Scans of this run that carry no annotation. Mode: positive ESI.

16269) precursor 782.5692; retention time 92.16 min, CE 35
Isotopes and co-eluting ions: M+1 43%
500.305 | 100
529.620 | 79
524.452 | 77
501.611 | 64
642.566 | 63
541.712 | 57
562.792 | 52
327.363 | 51
578.820 | 47
765.770 | 46
264.310 | 41
656.055 | 38
641.599 | 33
602.340 | 27
393.132 | 27
519.379 | 24
530.514 | 23
484.386 | 22
686.625 | 21
599.508 | 16
522.459 | 14
540.148 | 10

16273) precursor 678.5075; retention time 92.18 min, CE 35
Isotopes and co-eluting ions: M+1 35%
659.804 | 100
521.963 | 62
537.692 | 55
516.491 | 49
495.846 | 40
468.403 | 38
661.199 | 33
556.265 | 31
573.184 | 30
478.582 | 28
589.945 | 27
660.422 | 27
422.377 | 23
351.303 | 15
336.286 | 12
365.414 | 11
441.689 | 9
520.336 | 8
341.721 | 7
617.265 | 7
650.736 | 7
632.641 | 6

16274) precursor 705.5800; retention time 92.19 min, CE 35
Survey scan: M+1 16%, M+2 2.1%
687.665 | 100
687.017 | 58
543.403 | 34
564.005 | 19
616.638 | 19
319.161 | 18
685.688 | 16
617.947 | 15
563.109 | 12
564.668 | 8
237.087 | 8
440.409 | 6
549.307 | 5
519.444 | 5
422.424 | 4
600.372 | 4
628.568 | 3
504.450 | 3

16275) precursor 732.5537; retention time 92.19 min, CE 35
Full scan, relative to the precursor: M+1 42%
591.576 | 100
577.609 | 3
715.627 | 2

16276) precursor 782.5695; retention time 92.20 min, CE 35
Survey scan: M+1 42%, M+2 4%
765.450 | 100
750.818 | 65
642.313 | 57
295.741 | 41
643.136 | 33
521.634 | 32
523.559 | 28
451.450 | 27
500.477 | 23
264.187 | 19
563.686 | 19
486.461 | 18
446.310 | 18
331.248 | 16
695.698 | 12

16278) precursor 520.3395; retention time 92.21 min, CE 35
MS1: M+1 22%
502.408 | 100
503.465 | 37
184.020 | 20

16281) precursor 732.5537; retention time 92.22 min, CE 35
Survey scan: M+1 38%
591.480 | 100
577.464 | 3

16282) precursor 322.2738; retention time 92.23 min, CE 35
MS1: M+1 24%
304.340 | 100
261.215 | 57
305.355 | 43
200.164 | 12
177.145 | 10
214.172 | 10
266.242 | 9
228.220 | 7
263.223 | 7
226.108 | 7
186.127 | 6
224.126 | 6
161.168 | 5
279.064 | 5
252.258 | 5
198.170 | 5
242.262 | 4
240.269 | 4
238.206 | 4
158.969 | 3
172.011 | 3
210.170 | 3

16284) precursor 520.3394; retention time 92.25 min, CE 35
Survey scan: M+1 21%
502.425 | 100
503.491 | 31
184.014 | 19

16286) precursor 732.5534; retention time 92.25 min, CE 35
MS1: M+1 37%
591.592 | 100
715.125 | 3
577.432 | 3

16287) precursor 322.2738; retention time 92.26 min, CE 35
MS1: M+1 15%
304.346 | 100
261.195 | 55
243.083 | 44
305.335 | 38
186.136 | 13
238.226 | 13
240.264 | 12
214.168 | 12
200.131 | 10
177.182 | 9
266.209 | 9
228.224 | 9
252.158 | 8
263.151 | 8
212.132 | 6
224.139 | 5
226.116 | 5
158.062 | 5
142.078 | 4
219.196 | 4
196.084 | 4
279.268 | 4

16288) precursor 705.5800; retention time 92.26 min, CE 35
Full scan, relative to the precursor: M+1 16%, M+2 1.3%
686.571 | 100
563.601 | 61
687.414 | 46
564.599 | 22
628.778 | 14
677.602 | 9
685.620 | 7
627.399 | 6
296.133 | 5
599.626 | 5
669.231 | 5
522.419 | 5
323.827 | 4
647.436 | 4
662.580 | 3
525.521 | 3
421.717 | 2
447.265 | 2
504.851 | 2
477.513 | 2
601.364 | 2
495.226 | 2

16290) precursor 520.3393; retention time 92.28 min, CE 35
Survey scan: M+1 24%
502.453 | 100
503.482 | 25
184.011 | 18

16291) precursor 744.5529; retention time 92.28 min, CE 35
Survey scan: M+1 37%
603.551 | 100
604.196 | 2

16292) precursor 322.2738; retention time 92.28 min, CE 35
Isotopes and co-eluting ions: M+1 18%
304.312 | 100
261.209 | 65
243.303 | 55
305.267 | 54
200.142 | 14
214.119 | 10
252.146 | 9
266.322 | 9
238.144 | 9
228.113 | 9
240.289 | 8
172.128 | 6
186.140 | 6
212.219 | 6
263.193 | 5
187.126 | 5
224.164 | 5
226.142 | 4
177.110 | 4
287.350 | 4
245.039 | 4
219.267 | 4

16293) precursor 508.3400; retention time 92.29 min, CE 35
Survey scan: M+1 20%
490.371 | 100
184.081 | 17
459.220 | 5

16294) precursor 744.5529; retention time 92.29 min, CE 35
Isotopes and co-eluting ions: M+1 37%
604.429 | 100

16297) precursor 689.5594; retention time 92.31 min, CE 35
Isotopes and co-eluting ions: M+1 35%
671.495 | 100
454.403 | 8
554.447 | 5
377.317 | 5
656.174 | 5
572.610 | 5
664.122 | 5
645.539 | 4
653.746 | 3
629.597 | 3
601.511 | 2
447.314 | 2

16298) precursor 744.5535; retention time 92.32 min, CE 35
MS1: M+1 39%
603.518 | 100

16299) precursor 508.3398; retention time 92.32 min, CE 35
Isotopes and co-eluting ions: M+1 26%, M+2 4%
490.354 | 100
184.060 | 16
459.328 | 3

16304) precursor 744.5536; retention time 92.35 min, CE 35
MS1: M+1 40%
603.566 | 100

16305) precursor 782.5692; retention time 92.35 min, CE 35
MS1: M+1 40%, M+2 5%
263.053 | 100
262.162 | 84
641.422 | 83
747.547 | 54
764.479 | 51
675.367 | 48
518.434 | 39
724.406 | 36
746.159 | 31
763.561 | 31
522.900 | 19
723.531 | 18
523.530 | 17
610.335 | 15
473.863 | 11

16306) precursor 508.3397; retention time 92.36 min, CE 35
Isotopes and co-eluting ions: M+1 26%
490.435 | 100
184.087 | 18

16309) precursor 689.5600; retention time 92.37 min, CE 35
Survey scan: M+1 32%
671.440 | 100
612.632 | 8
641.466 | 6
554.503 | 3
473.456 | 3
566.917 | 3
653.463 | 3
419.011 | 3
648.922 | 2
654.164 | 2
506.610 | 2

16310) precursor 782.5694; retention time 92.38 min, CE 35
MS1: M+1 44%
282.900 | 100
578.467 | 84
262.039 | 84
522.545 | 71
695.745 | 37
610.605 | 33
626.393 | 29

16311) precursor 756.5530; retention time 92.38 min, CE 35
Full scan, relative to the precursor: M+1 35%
496.288 | 100
479.795 | 69
572.151 | 67
640.633 | 43
703.257 | 27
559.385 | 26
501.498 | 20
395.351 | 18
739.388 | 18
317.372 | 17
474.249 | 17
487.402 | 13
478.195 | 12
700.562 | 11
552.240 | 10
647.343 | 10
413.912 | 9
708.685 | 9
494.957 | 8
574.340 | 7
497.391 | 7

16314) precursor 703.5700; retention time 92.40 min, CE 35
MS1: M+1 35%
685.604 | 100
562.631 | 10
561.638 | 9
686.509 | 6
626.241 | 5
496.183 | 4
371.160 | 3
350.851 | 3
309.325 | 2
577.684 | 2
627.040 | 2
606.563 | 2

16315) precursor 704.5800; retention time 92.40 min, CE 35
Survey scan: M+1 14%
685.529 | 100
686.397 | 39
563.489 | 14
351.411 | 8
627.446 | 6
626.522 | 4
321.285 | 4
561.495 | 3
364.197 | 3
249.253 | 3

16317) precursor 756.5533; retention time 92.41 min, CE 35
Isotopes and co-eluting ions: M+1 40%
337.180 | 100
567.363 | 84
721.736 | 71
574.712 | 64
698.250 | 59
501.340 | 56
686.418 | 54
500.372 | 43
616.243 | 38
641.748 | 35
739.930 | 33
617.283 | 32
317.249 | 25
435.098 | 20
397.403 | 17
552.529 | 15

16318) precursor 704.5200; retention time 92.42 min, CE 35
685.454 | 100
686.449 | 28
563.028 | 21
626.540 | 7
364.383 | 7
645.423 | 6
563.743 | 5
578.492 | 2
627.362 | 2

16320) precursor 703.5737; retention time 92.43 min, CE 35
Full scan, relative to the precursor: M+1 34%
685.553 | 100
626.499 | 7
562.491 | 4
561.453 | 3

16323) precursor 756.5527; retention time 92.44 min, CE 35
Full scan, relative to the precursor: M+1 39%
616.731 | 100
494.915 | 88
420.814 | 83
503.675 | 79
519.276 | 77
573.533 | 72
500.576 | 64
364.191 | 47
263.017 | 43
462.336 | 42
721.483 | 40
517.903 | 40
496.671 | 33
654.099 | 32
580.837 | 22
411.436 | 17

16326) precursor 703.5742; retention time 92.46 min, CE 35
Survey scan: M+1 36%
685.605 | 100
401.370 | 2

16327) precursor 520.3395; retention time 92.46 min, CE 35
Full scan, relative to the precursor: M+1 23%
502.400 | 100
184.059 | 16

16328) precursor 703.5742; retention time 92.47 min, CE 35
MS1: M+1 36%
685.503 | 100
686.507 | 28
563.659 | 14
626.534 | 9
338.973 | 5
447.339 | 3
521.341 | 2

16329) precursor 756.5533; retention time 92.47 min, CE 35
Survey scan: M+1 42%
739.117 | 100
575.723 | 94
262.150 | 87
571.503 | 75
552.777 | 59
709.945 | 59
500.594 | 56
483.776 | 45
493.512 | 44
481.939 | 42
591.385 | 39
697.568 | 35
615.575 | 31
712.281 | 25
639.551 | 25

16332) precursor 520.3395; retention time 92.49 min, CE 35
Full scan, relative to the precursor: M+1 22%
502.412 | 100
184.021 | 17

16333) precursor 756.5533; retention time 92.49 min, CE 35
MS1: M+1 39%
614.601 | 100
438.361 | 43
575.403 | 42
441.339 | 37
437.500 | 35
262.066 | 34
738.498 | 30
615.511 | 30
502.557 | 28
478.358 | 28
701.310 | 27
677.891 | 24
496.381 | 24
595.214 | 23
747.751 | 21
573.497 | 19
720.585 | 18
508.996 | 18
542.081 | 16
518.561 | 15
712.632 | 15
739.486 | 14

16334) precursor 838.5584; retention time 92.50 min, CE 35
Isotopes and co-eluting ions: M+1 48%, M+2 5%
653.519 | 100
571.997 | 5
739.241 | 4
341.381 | 2

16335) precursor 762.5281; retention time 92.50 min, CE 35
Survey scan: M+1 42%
577.626 | 100
745.515 | 6
504.510 | 4
744.539 | 4
269.187 | 3
595.180 | 3
239.169 | 3
726.989 | 2

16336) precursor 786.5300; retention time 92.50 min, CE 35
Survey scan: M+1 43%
601.560 | 100
525.325 | 5
341.688 | 4
507.994 | 4

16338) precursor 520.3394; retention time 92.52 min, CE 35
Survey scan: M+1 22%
502.402 | 100
183.992 | 16

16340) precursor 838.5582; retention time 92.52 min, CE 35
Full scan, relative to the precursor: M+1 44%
653.648 | 100
740.499 | 4
820.158 | 4
371.208 | 3

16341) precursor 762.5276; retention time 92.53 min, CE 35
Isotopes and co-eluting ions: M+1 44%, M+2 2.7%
577.489 | 100
745.467 | 3

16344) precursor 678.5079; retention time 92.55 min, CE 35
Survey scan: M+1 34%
659.760 | 100
661.399 | 77
590.751 | 68
522.121 | 53
496.483 | 51
589.703 | 40
323.173 | 36
305.344 | 36
486.934 | 36
492.758 | 32
440.133 | 24
355.423 | 23
337.873 | 22
367.055 | 21
579.036 | 21
359.254 | 14
537.448 | 11
299.214 | 11
286.237 | 10
660.420 | 9

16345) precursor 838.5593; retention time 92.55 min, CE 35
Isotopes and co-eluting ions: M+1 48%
653.531 | 100
622.938 | 3

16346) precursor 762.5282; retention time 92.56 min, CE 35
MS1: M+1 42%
577.583 | 100
745.167 | 4
641.349 | 4

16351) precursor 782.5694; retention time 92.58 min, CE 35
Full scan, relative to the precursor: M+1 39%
364.129 | 100
702.327 | 99
262.123 | 85
691.849 | 66
505.034 | 64
520.291 | 44
599.548 | 41
747.445 | 39
579.133 | 36
264.204 | 35
522.612 | 29
518.511 | 27
639.563 | 27
495.475 | 19
443.245 | 19
725.809 | 16
723.454 | 14

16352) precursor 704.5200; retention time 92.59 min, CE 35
685.541 | 100
686.461 | 29
563.464 | 15
447.431 | 8
626.518 | 5
637.397 | 3
578.568 | 3
494.377 | 3
499.365 | 2

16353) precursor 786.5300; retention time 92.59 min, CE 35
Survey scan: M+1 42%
601.577 | 100

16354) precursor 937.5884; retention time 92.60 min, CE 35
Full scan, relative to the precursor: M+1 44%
775.601 | 100
613.591 | 63
739.545 | 8
703.592 | 8
919.491 | 7
611.609 | 5
901.736 | 5
757.562 | 5
669.762 | 4
865.341 | 4
677.768 | 4
655.836 | 3
505.688 | 3
679.763 | 3
551.869 | 2

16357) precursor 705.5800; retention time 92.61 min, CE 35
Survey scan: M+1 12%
687.610 | 100
564.526 | 68
686.871 | 59
543.399 | 22
651.611 | 18
317.224 | 18
521.749 | 16
385.387 | 15
379.349 | 15
563.457 | 14
641.482 | 9
422.406 | 9
309.225 | 8
282.843 | 7
623.650 | 7
669.651 | 6
529.509 | 6
375.416 | 5
490.828 | 4
264.901 | 4
662.763 | 4
578.950 | 4

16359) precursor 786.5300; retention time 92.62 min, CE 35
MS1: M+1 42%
601.592 | 100
445.819 | 6
364.109 | 5

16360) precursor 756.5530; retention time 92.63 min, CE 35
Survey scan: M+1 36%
603.669 | 100
617.635 | 70
295.344 | 6
740.590 | 5
608.474 | 4
501.518 | 4
730.464 | 3
542.420 | 3
722.873 | 3
385.082 | 2
597.242 | 2

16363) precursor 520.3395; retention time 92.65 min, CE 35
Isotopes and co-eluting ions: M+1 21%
502.445 | 100
503.492 | 21
184.018 | 18

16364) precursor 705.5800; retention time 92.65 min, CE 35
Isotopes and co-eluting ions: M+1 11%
686.826 | 100
687.679 | 78
686.137 | 44
563.493 | 33
564.555 | 11
627.349 | 7
380.146 | 6
619.798 | 5
638.789 | 4
614.783 | 4
628.250 | 4
692.765 | 4
456.070 | 4
646.909 | 3
397.204 | 3
617.191 | 3
669.319 | 3
213.034 | 2
529.639 | 2

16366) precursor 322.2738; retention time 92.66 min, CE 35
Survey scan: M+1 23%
304.297 | 100
261.273 | 71
243.212 | 64
305.298 | 63
200.233 | 15
162.989 | 10
226.204 | 8
265.756 | 7
237.903 | 6
212.197 | 5
219.124 | 5
280.078 | 4
175.015 | 4
240.071 | 3
172.196 | 3
252.144 | 3
186.176 | 3
217.047 | 3
214.159 | 3
209.970 | 3
224.005 | 3
144.041 | 2

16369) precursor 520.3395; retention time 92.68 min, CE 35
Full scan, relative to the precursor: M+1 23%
502.431 | 100
503.438 | 43
184.009 | 22

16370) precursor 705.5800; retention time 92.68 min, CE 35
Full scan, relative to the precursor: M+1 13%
686.626 | 100
563.707 | 26
564.698 | 17
687.479 | 16
659.543 | 7
660.982 | 7
627.383 | 6
563.033 | 5
539.578 | 3
517.797 | 3
661.987 | 3
588.743 | 3
578.723 | 3
429.377 | 2

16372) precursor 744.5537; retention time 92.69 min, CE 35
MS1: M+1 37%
604.559 | 100
603.445 | 10

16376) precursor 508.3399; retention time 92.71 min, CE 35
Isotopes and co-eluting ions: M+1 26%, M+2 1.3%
490.368 | 100
184.093 | 18

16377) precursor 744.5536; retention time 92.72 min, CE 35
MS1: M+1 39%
604.628 | 100
603.692 | 14
223.070 | 3

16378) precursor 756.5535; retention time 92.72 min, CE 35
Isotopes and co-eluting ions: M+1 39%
603.595 | 100
617.636 | 96
401.369 | 19
273.879 | 13
440.293 | 9
568.419 | 7
712.383 | 7
496.513 | 7
606.201 | 5
740.599 | 4
680.623 | 3

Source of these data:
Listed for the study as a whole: food metagenome, blank sample
MS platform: LTQ-FT (Thermo Fisher Scientific)
This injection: food: Bread; organism: food metagenome
Project: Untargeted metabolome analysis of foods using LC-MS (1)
